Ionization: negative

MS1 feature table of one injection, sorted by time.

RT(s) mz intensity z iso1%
484 170.834 3.3e1 - -
484 103.922 1.2e1 - -
484 180.859 1.1e1 - -
484 173.865 9.1e0 - -
485 161.849 8.1e0 - -
485 134.872 6.1e0 - -
487 183.007 1.1e1 - -
487 125.873 3.8e1 - -
487 161.869 1.3e1 - -
487 165.862 6.0e0 - -
488 115.919 2.6e1 - -
488 174.828 1.1e1 - -
488 190.921 6.1e0 - -
488 195.814 2.0e1 - -
489 146.942 1.1e1 - -
489 162.975 8.0e0 - -
489 174.882 7.8e0 - -
489 159.871 1.1e1 - -
490 138.870 6.1e0 - -
490 128.931 4.1e0 - -
490 170.834 3.2e1 - -
491 137.006 3.9e1 - -
491 197.807 2.8e1 - -
491 272.798 5.1e0 - -
492 144.920 7.1e0 - -
493 117.927 1.7e1 - -
493 173.873 1.1e1 - -
493 134.988 9.1e0 - -
493 145.928 9.1e0 - -
494 127.870 3.1e1 - -
494 160.847 2.4e1 - -
494 178.974 6.8e0 - -
494 208.831 5.1e0 - -
495 162.982 1.4e1 - -
495 123.900 1.1e1 - -
496 195.809 2.3e1 - -
496 103.920 1.5e1 - -
496 118.996 8.1e0 - -
496 425.101 4.1e0 - -
498 160.841 2.8e1 - -
498 146.936 1.4e1 - -
499 170.831 3.2e1 - -
499 206.971 1.3e1 - -
499 157.863 1.2e1 - -
500 197.808 2.9e1 - -
500 713.365 1.1e1 - -
500 118.927 6.1e0 - -
500 174.830 2.0e1 - -
501 172.830 3.1e1 - -
501 118.987 9.9e0 - -
501 129.866 8.1e0 - -
501 200.853 4.1e0 - -
502 100.932 1.3e1 - -
502 122.890 6.1e0 - -
503 145.929 1.2e1 - -
503 197.804 3.0e1 - -
503 151.877 7.1e0 - -
504 195.812 2.6e1 - -
504 137.007 3.9e1 - -
504 135.896 6.1e0 - -
505 100.925 1.3e1 - -
505 114.933 1.0e1 - -
505 104.924 5.9e0 - -
505 373.944 5.1e0 - -
505 802.354 4.1e0 - -
505 134.892 1.1e1 - -
505 206.973 1.1e1 - -
505 138.865 5.1e0 - -
506 136.875 6.1e0 - -
506 161.869 1.8e1 - -
506 100.937 1.2e1 - -
507 115.917 3.0e1 - -
507 174.827 1.6e1 - -
507 147.891 5.7e0 - -
507 152.898 8.1e0 - -
508 713.361 8.1e0 - -
508 190.879 4.1e0 - -
508 125.875 4.4e1 - -
509 129.869 1.1e1 - -
509 217.856 6.1e0 - -
510 145.931 1.2e1 - -
510 206.825 9.1e0 - -
511 195.809 3.0e1 - -
511 197.806 2.7e1 - -
511 123.878 5.1e0 - -
511 210.944 4.1e0 - -
511 173.870 1.3e1 - -
511 179.841 7.7e0 - -
512 101.936 8.1e0 - -
512 363.919 6.4e0 - -
512 168.837 2.5e1 - -
512 174.869 9.5e0 - -
512 114.931 9.1e0 - -
513 181.837 5.1e0 - -
514 569.354 7.5e0 - -
514 118.925 6.8e0 - -
514 134.890 1.6e1 - -
515 162.837 3.7e1 - -
515 145.924 8.1e0 - -
515 103.918 1.6e1 - -
515 145.929 1.1e1 - -
516 153.872 6.1e0 - -
517 197.805 3.3e1 - -
517 146.938 1.2e1 - -
518 161.863 1.7e1 - -
518 183.011 1.6e1 - -
518 187.848 9.1e0 - -
518 218.866 7.8e0 - -
518 241.786 4.1e0 - -
518 160.844 3.1e1 - -
518 163.866 8.7e0 - -
518 199.846 7.6e0 - -
519 141.870 1.2e1 - -
519 270.871 4.1e0 - -
519 199.802 2.0e1 - -
519 174.830 2.0e1 - -
519 143.864 9.1e0 - -
519 118.991 6.1e0 - -
519 122.889 6.1e0 - -
520 164.841 9.1e0 - -
520 195.811 2.9e1 - -
520 103.922 1.2e1 - -
520 249.146 5.1e0 - -
520 178.867 5.1e0 - -
521 114.934 7.1e0 - -
521 168.834 2.3e1 - -
521 134.989 9.1e0 - -
521 199.862 7.1e0 - -
521 134.867 5.1e0 - -
522 159.864 1.4e1 - -
522 174.823 1.3e1 - -
522 157.866 7.8e0 - -
523 145.928 1.1e1 - -
523 197.806 4.2e1 - -
524 173.872 1.4e1 - -
524 155.870 7.1e0 - -
524 134.894 1.6e1 - -
524 161.871 1.4e1 - -
525 183.006 1.2e1 - -
527 118.925 5.1e0 - -
527 178.973 5.1e0 - -
527 172.829 3.3e1 - -
527 145.926 7.1e0 - -
528 199.801 2.1e1 - -
528 160.840 3.8e1 - -
528 174.879 1.1e1 - -
528 569.323 9.1e0 - -
528 272.788 4.1e0 - -
529 146.937 1.6e1 - -
529 125.931 6.1e0 - -
529 118.939 5.1e0 - -
529 170.832 3.2e1 - -
529 117.926 2.5e1 - -
530 122.892 5.1e0 - -
530 128.928 4.1e0 - -
530 195.810 3.5e1 - -
530 136.898 9.1e0 - -
530 101.936 9.1e0 - -
530 195.858 6.8e0 - -
530 112.988 5.7e0 - -
531 197.809 3.8e1 - -
531 162.836 3.6e1 - -
531 176.830 9.7e0 - -
532 103.919 1.3e1 - -
532 141.866 1.3e1 - -
532 100.932 1.2e1 - -
532 114.935 1.2e1 - -
532 153.868 1.0e1 - -
533 125.873 4.9e1 - -
533 155.865 7.1e0 - -
533 177.839 6.1e0 - -
534 160.840 3.3e1 - -
535 163.874 1.2e1 - -
535 134.984 8.5e0 - -
535 173.870 9.1e0 - -
535 123.898 7.6e0 - -
536 510.026 2.6e1 - -
536 118.925 1.4e1 - -
537 165.850 5.7e0 - -
537 117.927 1.9e1 - -
537 162.982 8.1e0 - -
537 157.867 6.1e0 - -
538 137.005 3.4e1 - -
538 520.054 2.4e1 - -
538 146.935 1.3e1 - -
538 145.929 1.0e1 - -
538 556.016 1.0e1 - -
538 101.940 8.8e0 - -
539 178.863 7.1e0 - -
539 170.833 4.7e1 - -
539 532.085 1.4e1 - -
539 141.868 1.3e1 - -
540 172.834 4.1e1 - -
540 159.863 1.2e1 - -
540 178.978 7.1e0 - -
540 115.921 3.2e1 - -
540 168.834 2.7e1 - -
541 118.990 8.9e0 - -
542 103.920 1.4e1 - -
543 195.808 3.0e1 - -
